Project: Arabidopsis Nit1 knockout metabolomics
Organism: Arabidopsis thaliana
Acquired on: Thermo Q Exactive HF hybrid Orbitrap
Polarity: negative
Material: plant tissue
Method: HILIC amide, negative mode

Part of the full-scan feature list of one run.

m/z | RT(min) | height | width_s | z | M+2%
435.136 | 8.81 | 5.9e5 | 2 | 1 | -
403.110 | 8.81 | 3.4e5 | 4 | - | -
416.142 | 8.81 | 3.2e5 | 3 | - | -
269.088 | 8.81 | 3.0e6 | 2 | 1 | -
387.115 | 8.81 | 2.6e6 | 5 | - | -
101.023 | 8.81 | 1.7e6 | 6 | 1 | -
113.034 | 8.81 | 1.5e6 | 4 | - | -
401.142 | 8.81 | 6.8e5 | 2 | - | -
113.023 | 8.81 | 4.6e5 | 4 | - | -
473.163 | 8.81 | 3.9e5 | 4 | 1 | -
251.077 | 8.81 | 3.0e5 | 2 | - | -
377.086 | 8.81 | 2.9e5 | 4 | - | -
374.131 | 8.81 | 2.8e5 | 2 | - | -
305.065 | 8.81 | 2.7e5 | 2 | - | -
145.061 | 8.82 | 3.4e6 | 5 | 1 | 5
341.109 | 8.82 | 7.3e5 | 4 | 1 | -
158.045 | 8.83 | 6.9e5 | 4 | - | -
278.088 | 8.83 | 3.4e5 | 7 | - | -
163.060 | 8.84 | 3.8e6 | 5 | 1 | -
255.106 | 8.84 | 3.8e6 | 5 | 1 | -
171.006 | 8.84 | 3.3e6 | 3 | 1 | -
239.077 | 8.84 | 1.7e6 | 5 | 1 | -
129.018 | 8.84 | 1.5e6 | 3 | 1 | 7
100.039 | 8.84 | 1.0e6 | 3 | - | -
133.050 | 8.84 | 8.8e5 | 4 | - | -
112.984 | 8.84 | 8.3e5 | 5 | - | -
105.018 | 8.84 | 8.1e5 | 4 | - | -
228.036 | 8.84 | 7.9e5 | 6 | - | -
119.034 | 8.84 | 6.6e5 | 4 | - | -
154.998 | 8.84 | 5.7e5 | 5 | - | -
74.023 | 8.84 | 5.1e5 | 4 | - | -
75.007 | 8.84 | 4.5e5 | 5 | - | -
388.118 | 8.84 | 4.0e5 | 5 | 1 | -
266.071 | 8.84 | 3.6e5 | 4 | - | -
216.024 | 8.84 | 3.4e5 | 6 | - | -
223.046 | 8.84 | 3.2e5 | 5 | - | -
236.077 | 8.84 | 3.1e5 | 5 | - | -
326.132 | 8.84 | 2.9e5 | 5 | - | -
98.024 | 8.84 | 2.8e5 | 4 | - | -
196.009 | 8.84 | 2.7e5 | 5 | - | -
